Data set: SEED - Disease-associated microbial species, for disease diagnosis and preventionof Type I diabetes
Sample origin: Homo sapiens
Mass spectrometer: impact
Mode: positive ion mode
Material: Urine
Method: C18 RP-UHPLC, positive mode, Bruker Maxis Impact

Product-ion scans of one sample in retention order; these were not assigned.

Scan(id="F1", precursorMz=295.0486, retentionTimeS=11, ions={215.023: 100, 197.013: 78, 179.001: 53, 160.993: 24, 233.078: 18, 158.927: 11, 194.948: 9, 258.963: 9, 232.928: 9, 276.972: 7, 250.932: 7, 198.016: 6, 260.921: 6, 137.011: 6, 201.009: 5, 176.940: 5, 179.999: 5, 84.961: 5})

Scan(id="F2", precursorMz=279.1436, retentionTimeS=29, ions={214.143: 100, 97.028: 100, 143.070: 95, 232.086: 69, 113.060: 63, 277.123: 61, 204.090: 60, 84.080: 58, 130.083: 49, 145.075: 47, 85.027: 46, 120.081: 45, 260.078: 44, 202.072: 42, 185.082: 42, 260.135: 40, 127.036: 39, 149.022: 39})

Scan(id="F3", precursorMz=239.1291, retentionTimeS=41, ions={192.101: 100, 105.034: 71, 192.065: 43, 164.070: 35, 122.060: 25, 150.055: 23, 179.116: 22, 163.076: 19, 193.103: 17, 108.045: 16, 161.106: 14, 146.059: 14, 189.043: 14, 147.045: 13, 223.146: 12, 132.081: 12, 148.111: 11, 149.012: 11})

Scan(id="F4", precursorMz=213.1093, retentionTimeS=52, ions={105.033: 100, 149.060: 45, 151.040: 18, 84.959: 16, 95.049: 10, 189.042: 10, 207.054: 8, 106.035: 8, 174.982: 6, 77.039: 6, 142.986: 6, 136.077: 5, 138.030: 5, 125.063: 5, 165.099: 4, 112.037: 4, 165.052: 4, 137.018: 4})

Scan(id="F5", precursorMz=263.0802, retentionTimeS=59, ions={261.131: 100, 217.074: 11, 171.085: 11, 180.090: 7, 199.065: 6, 125.096: 5, 118.046: 4, 172.084: 4, 218.078: 3, 234.952: 2, 173.080: 2, 173.050: 2, 235.086: 2})

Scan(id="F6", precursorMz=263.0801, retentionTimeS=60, ions={261.131: 100, 217.075: 11, 171.085: 8, 199.064: 6, 180.090: 3, 200.070: 3, 218.080: 3, 125.097: 3, 118.048: 2, 173.083: 2})

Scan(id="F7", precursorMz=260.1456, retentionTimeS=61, ions={171.085: 100, 217.075: 62, 180.090: 54, 199.065: 31, 118.047: 30, 144.062: 18, 162.081: 15, 234.951: 14, 125.095: 13, 127.052: 12, 143.109: 10, 181.052: 10, 235.084: 9, 151.072: 9, 258.113: 8, 191.057: 8, 173.047: 7, 107.084: 6})

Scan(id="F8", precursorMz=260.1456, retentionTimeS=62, ions={171.085: 100, 217.074: 76, 180.090: 53, 234.950: 50, 199.064: 34, 127.051: 24, 118.046: 23, 144.061: 21, 235.087: 15, 252.963: 14, 191.059: 11, 147.029: 11, 143.108: 11, 125.097: 10, 197.098: 10, 177.040: 9, 258.115: 8, 162.079: 8})

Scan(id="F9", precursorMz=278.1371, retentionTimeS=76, ions={234.951: 100, 252.962: 26, 140.107: 19, 278.139: 19, 216.941: 13, 235.951: 11, 198.932: 10, 236.949: 6, 149.023: 5, 124.111: 5, 259.114: 5, 121.029: 4, 175.025: 3, 193.036: 3, 149.063: 3, 276.118: 3, 120.078: 3, 187.090: 3})

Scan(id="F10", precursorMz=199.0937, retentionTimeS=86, ions={174.983: 100, 176.980: 74, 158.971: 34, 156.974: 30, 194.990: 29, 192.986: 14, 138.963: 13, 140.958: 12, 91.052: 12, 152.954: 12, 84.959: 10, 107.048: 9, 147.035: 9, 125.002: 8, 93.067: 8, 105.035: 7, 134.096: 7, 83.059: 7})

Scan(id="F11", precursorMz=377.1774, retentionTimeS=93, ions={377.177: 100, 181.086: 17, 199.094: 14, 233.076: 6, 217.080: 6, 257.072: 6, 239.059: 6, 223.092: 5, 139.038: 5, 199.069: 4, 149.062: 4, 375.187: 4, 243.055: 4, 216.060: 3, 261.001: 3, 356.887: 3, 261.064: 3, 282.027: 3})

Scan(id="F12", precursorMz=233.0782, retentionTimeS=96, ions={188.070: 100, 198.932: 68, 231.120: 61, 216.942: 54, 151.061: 47, 162.058: 34, 170.965: 33, 130.066: 30, 107.044: 29, 138.057: 29, 95.047: 29, 215.023: 28, 197.010: 27, 160.990: 26, 179.001: 26, 207.054: 26, 156.975: 26, 109.063: 25})

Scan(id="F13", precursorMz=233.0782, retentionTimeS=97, ions={216.941: 100, 198.928: 62, 144.079: 54, 215.023: 51, 197.016: 45, 158.930: 36, 207.053: 34, 188.072: 31, 105.032: 30, 219.073: 27, 216.091: 26, 84.959: 26, 152.952: 23, 174.988: 23, 233.081: 23, 162.090: 23, 230.936: 21, 158.096: 21})

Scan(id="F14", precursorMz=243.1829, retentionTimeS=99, ions={102.091: 100, 214.086: 45, 123.117: 28, 229.110: 24, 103.093: 10, 128.106: 9, 81.069: 8, 84.080: 8, 234.952: 7, 162.055: 6, 186.092: 5, 230.112: 5, 215.023: 5, 101.021: 5, 197.016: 5, 217.075: 5, 107.086: 5, 124.118: 4})

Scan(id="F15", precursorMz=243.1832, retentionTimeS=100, ions={102.090: 100, 123.117: 28, 214.085: 19, 84.080: 17, 81.069: 13, 229.110: 10, 128.106: 8, 79.054: 7, 217.073: 6, 215.089: 6, 103.093: 5, 95.085: 4, 234.951: 4, 184.168: 4, 186.090: 4, 230.114: 4, 93.068: 3, 85.064: 3})

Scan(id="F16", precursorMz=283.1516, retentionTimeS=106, ions={283.151: 100, 217.039: 36, 265.141: 36, 215.058: 23, 239.058: 19, 235.049: 14, 173.047: 14, 257.068: 13, 197.047: 13, 191.059: 12, 266.143: 11, 237.039: 10, 155.037: 10, 199.028: 9, 223.094: 9, 269.918: 9, 244.937: 8, 221.049: 7})

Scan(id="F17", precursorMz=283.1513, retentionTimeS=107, ions={283.151: 100, 265.142: 39, 217.038: 34, 235.049: 16, 173.049: 15, 199.027: 14, 155.038: 14, 181.017: 12, 281.158: 11, 171.033: 9, 215.059: 9, 237.035: 9, 191.058: 9, 257.070: 8, 215.021: 8, 145.020: 7, 189.045: 7, 174.984: 7})

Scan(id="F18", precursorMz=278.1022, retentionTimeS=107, ions={234.951: 100, 252.962: 31, 216.941: 16, 236.947: 12, 235.951: 10, 198.929: 9, 112.990: 3, 175.029: 3, 149.018: 3, 193.042: 3, 217.037: 3, 105.033: 3, 254.961: 2, 276.125: 2, 84.959: 2, 207.137: 2})

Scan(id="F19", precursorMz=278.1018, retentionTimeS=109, ions={234.951: 100, 252.962: 28, 216.940: 19, 198.929: 10, 235.952: 10, 236.948: 9, 149.019: 6, 105.034: 4, 217.039: 3, 219.069: 3, 131.002: 3, 235.050: 3, 193.035: 3, 215.022: 3, 151.035: 3, 168.053: 3, 174.987: 3, 181.014: 3})

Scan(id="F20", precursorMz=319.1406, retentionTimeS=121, ions={277.127: 100, 303.140: 49, 261.129: 45, 302.128: 42, 259.119: 32, 231.078: 32, 150.057: 15, 317.206: 14, 151.062: 12, 132.042: 12, 178.999: 12, 278.134: 12, 233.143: 12, 284.115: 12, 260.123: 10, 317.152: 10, 215.079: 10, 190.088: 9})

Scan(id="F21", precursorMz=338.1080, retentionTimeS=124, ions={294.919: 100, 312.930: 83, 338.110: 76, 197.013: 39, 234.123: 36, 215.022: 35, 336.194: 27, 336.140: 26, 267.046: 22, 149.012: 20, 320.155: 20, 231.095: 19, 295.917: 19, 137.063: 18, 178.999: 17, 203.059: 17, 221.070: 17, 199.029: 16})

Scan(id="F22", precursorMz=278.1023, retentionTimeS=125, ions={234.952: 100, 252.963: 30, 216.940: 13, 235.952: 11, 198.930: 10, 236.950: 9, 175.027: 6, 193.038: 5, 168.055: 5, 185.049: 5, 147.092: 4, 131.003: 4, 254.958: 4, 157.017: 4, 253.960: 4, 149.023: 4, 112.990: 4, 201.047: 4})

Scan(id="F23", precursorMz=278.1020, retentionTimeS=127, ions={234.951: 100, 252.963: 37, 216.942: 15, 198.930: 14, 235.951: 10, 175.025: 9, 147.090: 7, 236.949: 7, 203.061: 7, 193.038: 6, 112.991: 6, 149.014: 6, 148.039: 5, 168.055: 5, 276.164: 4, 221.069: 3, 152.952: 3, 130.998: 3})

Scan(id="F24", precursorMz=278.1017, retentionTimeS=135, ions={234.951: 100, 252.962: 30, 175.028: 18, 131.001: 16, 112.991: 15, 216.941: 13, 198.930: 12, 193.038: 10, 235.951: 10, 149.014: 10, 168.056: 9, 157.019: 9, 147.091: 8, 148.038: 7, 236.949: 6, 259.050: 5, 159.049: 4, 106.028: 4})

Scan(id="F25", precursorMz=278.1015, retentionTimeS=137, ions={234.951: 100, 252.962: 28, 131.001: 21, 175.028: 20, 216.940: 20, 112.991: 16, 193.038: 13, 235.952: 12, 168.054: 11, 149.015: 9, 198.930: 9, 259.050: 8, 236.948: 8, 157.018: 7, 147.091: 5, 139.035: 5, 241.037: 4, 205.040: 4})

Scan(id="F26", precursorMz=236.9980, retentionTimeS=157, ions={128.986: 100, 110.975: 87, 146.997: 65, 98.975: 26, 105.034: 24, 74.931: 23, 165.008: 22, 146.952: 18, 81.034: 16, 164.963: 13, 97.027: 13, 234.953: 12, 111.090: 11, 145.005: 11, 116.986: 9, 110.083: 9, 163.075: 8, 182.998: 7})

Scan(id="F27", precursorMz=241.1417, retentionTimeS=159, ions={110.976: 100, 128.986: 97, 241.141: 83, 146.996: 72, 126.054: 52, 105.033: 30, 165.007: 27, 98.975: 24, 74.932: 20, 217.075: 18, 165.139: 17, 207.054: 13, 97.029: 12, 81.034: 12, 225.157: 12, 163.076: 12, 221.165: 12, 76.929: 10})

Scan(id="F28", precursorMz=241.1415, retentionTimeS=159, ions={110.975: 100, 128.986: 98, 126.055: 74, 241.141: 66, 146.997: 58, 105.034: 48, 165.009: 21, 98.975: 20, 74.931: 20, 207.055: 15, 164.964: 14, 81.034: 14, 152.131: 13, 76.928: 10, 116.985: 10, 145.004: 10, 201.008: 10, 166.960: 10})

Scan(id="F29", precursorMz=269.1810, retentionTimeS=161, ions={251.176: 100, 195.054: 34, 233.164: 31, 177.044: 24, 207.149: 23, 145.051: 18, 202.109: 18, 159.034: 17, 267.160: 16, 252.179: 11, 133.102: 11, 123.116: 11, 267.120: 10, 149.097: 8, 135.089: 8, 223.182: 8, 249.159: 7, 107.085: 7})

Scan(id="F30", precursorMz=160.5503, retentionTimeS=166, ions={122.060: 100, 118.065: 56, 146.059: 29, 91.054: 22, 104.050: 19, 105.044: 17, 93.057: 17, 94.065: 17, 117.057: 16, 119.050: 15, 136.075: 12, 134.060: 12, 129.021: 9, 106.068: 9, 135.067: 7, 109.024: 7, 145.073: 7, 128.050: 7})

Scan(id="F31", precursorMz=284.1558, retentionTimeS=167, ions={265.143: 100, 284.158: 37, 164.072: 25, 266.146: 17, 172.061: 10, 167.070: 10, 256.049: 9, 233.071: 7, 136.076: 6, 282.140: 6, 156.138: 5, 144.066: 5, 238.042: 5, 143.096: 5, 122.060: 5, 247.132: 4, 159.031: 4, 249.156: 4})

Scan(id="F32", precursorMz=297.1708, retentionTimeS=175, ions={297.171: 100, 261.161: 54, 279.172: 44, 233.165: 20, 191.155: 13, 237.161: 11, 262.163: 10, 197.013: 8, 295.070: 8, 295.148: 8, 215.024: 8, 251.178: 6, 231.057: 6, 280.179: 5, 234.167: 5, 149.067: 5, 123.045: 5, 219.152: 5})

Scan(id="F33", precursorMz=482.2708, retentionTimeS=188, ions={482.266: 100, 267.160: 51, 256.051: 40, 464.240: 32, 281.140: 28, 257.093: 25, 480.226: 23, 238.043: 21, 205.088: 21, 181.050: 19, 339.158: 19, 321.144: 19, 261.123: 18, 269.141: 17, 479.214: 17, 479.251: 16, 344.202: 15, 480.278: 14})

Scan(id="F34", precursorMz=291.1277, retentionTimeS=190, ions={291.127: 100, 207.057: 45, 215.024: 42, 269.118: 37, 139.053: 35, 161.066: 31, 197.015: 29, 251.082: 29, 163.029: 27, 233.071: 26, 247.105: 25, 181.041: 25, 189.047: 23, 179.005: 21, 126.045: 16, 277.100: 14, 148.060: 14, 119.003: 14})

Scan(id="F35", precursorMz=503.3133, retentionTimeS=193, ions={133.088: 100, 89.060: 91, 261.112: 40, 265.144: 37, 501.244: 36, 291.125: 30, 177.115: 28, 293.139: 23, 233.084: 20, 275.082: 19, 99.046: 17, 251.129: 17, 500.206: 17, 369.163: 16, 327.134: 14, 247.088: 13, 265.113: 13, 500.291: 13})

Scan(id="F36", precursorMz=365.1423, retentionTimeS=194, ions={365.146: 100, 240.056: 76, 148.076: 46, 348.224: 44, 229.042: 40, 167.073: 39, 363.149: 33, 349.203: 31, 363.185: 31, 249.114: 27, 222.048: 23, 137.060: 23, 330.213: 22, 204.037: 22, 363.230: 18, 351.226: 18, 247.087: 17, 349.167: 17})

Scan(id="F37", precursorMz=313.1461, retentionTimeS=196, ions={149.062: 100, 313.146: 68, 311.199: 39, 105.034: 37, 161.067: 35, 293.191: 34, 207.058: 34, 139.054: 27, 251.084: 24, 269.120: 23, 291.133: 22, 151.041: 21, 163.030: 20, 233.072: 19, 277.100: 18, 247.107: 15, 160.059: 13, 181.044: 13})

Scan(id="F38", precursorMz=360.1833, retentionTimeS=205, ions={357.677: 100, 360.184: 99, 163.079: 83, 105.034: 55, 251.085: 44, 331.179: 44, 358.178: 43, 303.146: 39, 305.165: 35, 99.045: 33, 245.073: 28, 256.056: 26, 207.059: 25, 261.136: 25, 161.068: 23, 319.111: 23, 163.032: 22, 347.172: 21})

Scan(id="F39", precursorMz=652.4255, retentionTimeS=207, ions={133.088: 100, 89.061: 48, 177.116: 44, 635.399: 25, 652.427: 13, 221.143: 9, 636.401: 8, 134.091: 7, 337.112: 6, 87.046: 6, 175.100: 6, 131.073: 5, 182.085: 5, 178.119: 5, 265.171: 4, 309.198: 3, 90.065: 2, 353.224: 2})

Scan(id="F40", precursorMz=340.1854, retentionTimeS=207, ions={337.679: 100, 164.073: 86, 340.183: 76, 207.058: 72, 338.180: 63, 105.035: 58, 251.084: 50, 277.102: 49, 181.051: 49, 161.069: 47, 89.060: 45, 315.666: 45, 233.074: 39, 252.089: 36, 133.088: 33, 163.079: 32, 137.063: 31, 177.115: 28})

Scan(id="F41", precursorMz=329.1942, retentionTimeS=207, ions={149.063: 100, 89.062: 56, 327.178: 44, 146.063: 39, 105.036: 32, 133.089: 26, 120.083: 24, 327.234: 21, 164.073: 20, 253.090: 17, 211.078: 17, 229.082: 17, 256.054: 17, 247.085: 16, 203.064: 14, 263.178: 14, 177.116: 13, 134.099: 13})

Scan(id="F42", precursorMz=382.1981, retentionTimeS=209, ions={382.198: 100, 379.690: 53, 347.176: 34, 380.192: 22, 331.179: 21, 349.190: 21, 305.163: 21, 375.207: 20, 303.148: 20, 89.062: 18, 99.045: 18, 379.190: 18, 245.075: 17, 263.087: 16, 251.087: 16, 207.059: 14, 365.203: 14, 357.677: 14})

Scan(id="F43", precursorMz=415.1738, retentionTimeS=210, ions={245.075: 100, 263.086: 95, 227.064: 33, 264.090: 10, 246.079: 10, 209.054: 8, 415.174: 7, 189.048: 5, 281.097: 5, 228.069: 5, 171.038: 3})

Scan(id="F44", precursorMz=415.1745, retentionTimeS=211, ions={245.076: 100, 263.087: 96, 227.065: 37, 246.079: 11, 264.090: 10, 209.054: 8, 415.175: 7, 189.048: 5, 281.097: 5, 228.068: 4, 171.037: 3})

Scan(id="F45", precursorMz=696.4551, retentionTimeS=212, ions={133.089: 100, 89.062: 60, 177.116: 52, 511.235: 27, 696.456: 19, 679.426: 17, 221.144: 10, 680.429: 8, 131.073: 7, 87.046: 7, 134.093: 7, 175.100: 6, 513.247: 6, 415.175: 6, 180.106: 5, 265.168: 5, 341.135: 5, 512.242: 5})

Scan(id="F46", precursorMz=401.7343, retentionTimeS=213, ions={89.062: 100, 99.046: 91, 133.089: 84, 391.204: 75, 347.178: 65, 393.218: 61, 349.192: 60, 277.103: 57, 379.190: 57, 375.208: 56, 87.046: 53, 305.166: 53, 331.182: 48, 251.086: 48, 111.046: 47, 303.148: 42, 261.137: 34, 245.076: 32})

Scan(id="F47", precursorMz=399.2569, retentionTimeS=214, ions={272.135: 100, 273.138: 18, 89.062: 8, 397.229: 6, 133.089: 5, 126.094: 5, 393.220: 4, 99.046: 4, 391.201: 4, 212.111: 4, 397.189: 4, 379.192: 4, 150.095: 4, 349.193: 4, 251.087: 4, 303.150: 3, 111.046: 3, 347.178: 3})

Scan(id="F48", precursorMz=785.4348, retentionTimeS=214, ions={785.435: 100, 133.089: 2, 309.188: 1, 291.177: 1, 89.061: 1, 501.225: 1, 177.118: 1, 307.159: 1, 381.205: 1, 365.147: 1, 429.166: 1, 180.106: 1})

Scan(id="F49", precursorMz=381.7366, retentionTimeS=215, ions={89.062: 100, 133.089: 78, 251.086: 40, 177.116: 39, 359.193: 33, 277.103: 31, 207.059: 26, 233.076: 25, 240.117: 17, 218.105: 16, 321.132: 14, 359.696: 14, 144.080: 13, 379.217: 13, 196.091: 13, 161.070: 12, 163.031: 12, 73.031: 11})

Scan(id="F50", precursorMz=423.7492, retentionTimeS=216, ions={89.062: 100, 133.089: 92, 349.192: 60, 99.047: 59, 393.221: 54, 391.205: 54, 347.177: 51, 87.046: 48, 375.209: 44, 305.166: 44, 401.207: 38, 251.087: 31, 331.181: 30, 111.047: 30, 277.104: 30, 419.238: 29, 155.074: 28, 177.117: 27})

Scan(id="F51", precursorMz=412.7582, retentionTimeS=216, ions={89.062: 100, 387.087: 93, 133.089: 78, 411.245: 65, 410.237: 63, 99.047: 58, 111.047: 38, 87.047: 37, 411.211: 34, 393.223: 33, 155.075: 31, 369.074: 30, 122.070: 30, 349.193: 29, 391.205: 28, 343.097: 27, 305.165: 26, 180.106: 25})

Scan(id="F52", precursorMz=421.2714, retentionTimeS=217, ions={89.062: 100, 133.089: 86, 99.047: 72, 180.107: 69, 391.205: 61, 349.193: 59, 393.220: 53, 111.047: 49, 305.168: 48, 87.046: 46, 347.176: 42, 419.237: 42, 155.074: 40, 251.086: 39, 261.138: 37, 401.204: 36, 177.115: 36, 375.209: 32})

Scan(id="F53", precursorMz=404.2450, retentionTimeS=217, ions={89.062: 100, 133.089: 91, 177.117: 48, 381.206: 32, 277.103: 30, 251.086: 29, 233.077: 24, 196.091: 24, 218.106: 21, 207.059: 20, 225.151: 20, 144.081: 18, 240.119: 18, 221.145: 16, 111.047: 15, 321.130: 14, 161.069: 12, 262.134: 12})

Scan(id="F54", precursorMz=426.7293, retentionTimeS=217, ions={426.729: 100, 180.107: 64, 303.179: 32, 425.223: 27, 424.224: 26, 391.205: 25, 89.062: 25, 423.721: 24, 393.220: 20, 347.177: 19, 349.191: 19, 305.163: 19, 210.119: 17, 419.237: 15, 99.046: 15, 225.152: 14, 261.137: 13, 133.090: 12})

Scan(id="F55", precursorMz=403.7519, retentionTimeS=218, ions={89.062: 100, 133.089: 90, 177.118: 48, 251.087: 26, 381.206: 22, 277.104: 22, 207.060: 20, 233.076: 18, 144.081: 14, 218.106: 14, 196.091: 13, 240.117: 12, 87.046: 12, 262.133: 11, 225.154: 11, 321.133: 10, 124.085: 10, 102.071: 9})

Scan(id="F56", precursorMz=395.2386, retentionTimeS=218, ions={89.062: 100, 133.090: 68, 272.136: 48, 177.117: 33, 393.226: 24, 102.070: 19, 124.084: 13, 73.031: 10, 144.081: 8, 126.094: 7, 87.047: 7, 180.107: 7, 221.147: 7, 80.055: 7, 273.134: 6, 375.209: 6, 373.099: 5, 147.088: 5})

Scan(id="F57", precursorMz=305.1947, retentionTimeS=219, ions={180.107: 100, 138.095: 19, 124.079: 18, 245.172: 18, 108.083: 17, 166.091: 16, 95.088: 10, 181.110: 9, 121.091: 8, 162.096: 7, 120.084: 7, 167.098: 7, 215.029: 6, 168.106: 4, 197.018: 4, 122.100: 3, 179.007: 3, 246.176: 3})

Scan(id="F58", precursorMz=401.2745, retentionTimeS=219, ions={133.090: 100, 89.062: 93, 177.117: 44, 105.036: 33, 381.206: 32, 251.087: 32, 233.079: 31, 277.104: 30, 215.028: 28, 240.117: 25, 218.105: 23, 149.063: 19, 267.062: 18, 285.072: 18, 163.034: 18, 207.060: 16, 321.130: 15, 144.081: 15})

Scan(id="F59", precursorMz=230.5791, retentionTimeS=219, ions={105.037: 100, 215.030: 65, 149.064: 53, 197.018: 51, 179.007: 32, 160.996: 15, 106.040: 10, 95.052: 8, 77.041: 7, 150.067: 6, 216.033: 5, 163.033: 5, 198.022: 5, 145.022: 3, 181.044: 3, 117.005: 3, 180.010: 3, 119.005: 3})

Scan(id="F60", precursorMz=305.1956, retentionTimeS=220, ions={180.108: 100, 138.095: 22, 124.079: 18, 245.173: 17, 108.084: 16, 166.092: 16, 95.088: 9, 181.111: 9, 120.084: 8, 162.096: 7, 121.091: 6, 167.098: 5, 215.030: 5, 197.018: 3, 168.107: 3, 122.098: 3, 217.178: 2})
